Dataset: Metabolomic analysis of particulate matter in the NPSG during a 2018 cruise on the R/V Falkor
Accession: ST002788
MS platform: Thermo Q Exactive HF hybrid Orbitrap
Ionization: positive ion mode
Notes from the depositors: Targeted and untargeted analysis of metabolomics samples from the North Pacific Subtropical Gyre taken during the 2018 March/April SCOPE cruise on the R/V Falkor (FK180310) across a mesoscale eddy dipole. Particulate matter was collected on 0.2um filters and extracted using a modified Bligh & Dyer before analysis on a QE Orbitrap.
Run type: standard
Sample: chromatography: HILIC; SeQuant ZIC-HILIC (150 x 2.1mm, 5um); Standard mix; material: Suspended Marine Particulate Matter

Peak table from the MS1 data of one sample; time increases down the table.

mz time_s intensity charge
297.242 97 4.9e4 -
321.242 98 2.2e5 -
324.255 98 1.7e5 -
277.179 98 1.6e5 -
422.335 98 1.4e5 -
158.154 98 1.3e5 -
323.248 98 1.2e5 -
337.237 98 1.0e5 -
311.185 98 8.9e4 -
383.264 98 7.3e4 -
249.185 98 7.2e4 -
548.176 98 6.7e4 -
167.143 99 8.3e4 -
267.195 99 6.6e4 -
221.153 99 6.6e4 -
193.159 99 5.9e4 -
249.148 99 5.9e4 -
193.134 99 5.4e4 -
117.070 99 5.3e4 -
522.197 100 1.8e5 -
356.247 100 8.4e4 -
505.170 100 7.2e4 -
107.049 100 6.2e4 -
211.169 100 5.8e4 -
217.107 101 1.7e5 -
316.212 101 1.2e5 -
295.190 101 1.2e5 -
209.154 101 1.1e5 -
338.237 101 1.0e5 -
269.175 101 9.9e4 -
374.254 101 8.6e4 -
339.243 101 8.4e4 -
232.191 101 6.9e4 -
317.159 101 6.3e4 -
122.105 101 6.2e4 -
136.076 101 5.9e4 -
175.148 101 5.7e4 -
346.186 101 5.4e4 -
232.169 101 4.9e4 -
272.185 102 1.5e5 -
159.117 102 6.8e4 -
218.102 102 5.2e4 -
165.071 103 7.9e4 -
163.133 103 6.9e4 -
406.149 104 1.2e5 -
98.985 104 5.3e4 -
389.123 105 2.5e5 1
241.107 105 2.4e5 -
371.112 105 1.6e5 -
572.306 105 7.9e4 -
375.288 105 7.1e4 -
342.265 106 2.6e5 -
360.276 106 1.6e5 -
341.259 106 1.5e5 -
160.097 106 1.4e5 -
343.271 106 1.4e5 -
376.296 106 1.4e5 -
241.154 106 1.3e5 -
394.304 106 1.3e5 -
357.254 106 1.2e5 -
421.329 106 1.1e5 -
311.221 106 9.7e4 -
359.269 106 9.6e4 -
393.298 106 9.3e4 -
361.282 106 7.8e4 -
205.122 106 7.7e4 -
192.102 106 5.8e4 -
307.254 106 5.5e4 -
290.269 106 5.2e4 -
271.190 106 5.0e4 -
267.159 107 1.3e5 -
392.289 107 1.0e5 -
520.332 107 6.5e4 -
114.055 107 5.6e4 -
420.321 107 5.2e4 -
476.306 107 1.0e5 -
120.081 107 6.7e4 -
223.169 107 4.6e4 -
432.280 108 2.0e5 -
357.154 108 1.3e5 -
637.308 108 7.5e4 -
340.249 108 7.3e4 -
360.238 108 6.3e4 -
145.101 108 5.4e4 -
235.132 108 4.9e4 -
246.170 109 1.6e5 -
376.271 109 5.8e4 -
241.118 110 7.5e4 -
670.213 111 6.5e4 -
121.966 111 5.8e4 -
85.077 112 2.5e5 -
103.087 112 2.1e5 -
112.087 112 1.9e5 -
99.092 112 1.4e5 -
138.066 112 1.1e5 -
101.108 112 9.8e4 -
151.098 112 9.1e4 -
136.087 112 8.9e4 -
153.077 112 7.7e4 -
214.144 112 6.1e4 -
148.087 112 5.5e4 -
305.049 113 1.9e5 -
133.032 113 1.6e5 -
300.093 113 1.5e5 -
283.067 113 7.8e4 -
243.207 113 5.6e4 -
244.118 113 4.6e4 -
345.287 114 1.7e5 -
424.350 114 8.8e4 -
272.149 114 5.5e4 -
344.281 115 1.1e5 -
172.105 115 1.0e5 -
140.079 115 7.3e4 -
396.319 115 6.6e4 -
283.175 116 1.6e5 -
380.324 116 1.4e5 -
317.159 116 6.6e4 -
154.123 116 5.4e4 -
172.133 117 1.4e5 -
279.170 117 9.4e4 -
175.112 117 7.9e4 -
232.100 117 7.6e4 -
418.243 117 6.3e4 -
157.122 117 6.0e4 -
138.099 117 5.9e4 -
105.034 117 5.7e4 -
216.123 117 5.7e4 -
260.185 117 5.4e4 -
229.143 118 1.8e5 -
192.159 118 1.1e5 -
165.127 118 9.2e4 -
434.238 118 5.1e4 -
271.117 118 5.0e4 -
163.133 118 4.9e4 -
192.102 118 4.8e4 -
554.166 118 1.5e5 -
316.175 118 7.7e4 -
119.016 118 7.1e4 -
136.076 118 6.9e4 -
256.175 119 1.5e5 -
390.963 119 1.0e5 -
388.964 119 9.7e4 -
267.122 119 6.8e4 -
376.196 119 6.0e4 -
183.113 119 5.1e4 -
399.911 120 2.2e5 -
397.912 120 2.2e5 -
188.958 120 2.1e5 -
190.957 120 2.1e5 -
147.931 120 1.0e5 -
149.931 120 9.5e4 -
245.186 121 2.5e5 -
299.185 121 5.0e4 -
167.154 122 5.2e4 -
148.087 122 5.1e4 -
383.103 123 2.0e5 -
278.211 123 5.7e4 -
106.065 123 4.8e4 -
385.110 124 9.4e4 -
168.110 124 8.3e4 -
144.102 124 7.3e4 -
126.091 124 6.2e4 -
110.105 124 6.1e4 -
378.248 124 5.9e4 -
265.143 124 5.5e4 -
115.123 124 5.2e4 -
195.138 126 2.5e5 -
156.102 126 1.1e5 -
325.201 126 7.3e4 -
270.047 126 7.2e4 -
212.164 126 7.0e4 -
230.175 126 6.8e4 -
374.217 126 6.1e4 -
273.170 126 5.2e4 -
234.134 127 2.3e5 -
302.196 127 1.8e5 -
380.197 127 1.5e5 -
213.148 127 1.5e5 -
260.149 127 1.3e5 -
271.154 127 1.3e5 -
250.128 127 1.2e5 -
568.202 127 9.3e4 -
122.105 127 6.1e4 -
225.123 127 6.1e4 -
520.181 128 1.3e5 -
362.254 128 7.1e4 -
244.263 128 6.4e4 -
264.180 128 6.1e4 -
236.149 128 5.6e4 -
193.133 128 5.3e4 -
210.160 129 2.2e5 -
357.254 129 2.1e5 -
352.196 129 1.6e5 -
255.123 129 1.5e5 -
261.133 129 1.5e5 -
187.144 129 1.4e5 -
211.097 129 1.4e5 -
302.207 129 1.3e5 -
263.142 129 1.2e5 -
338.217 129 9.8e4 -
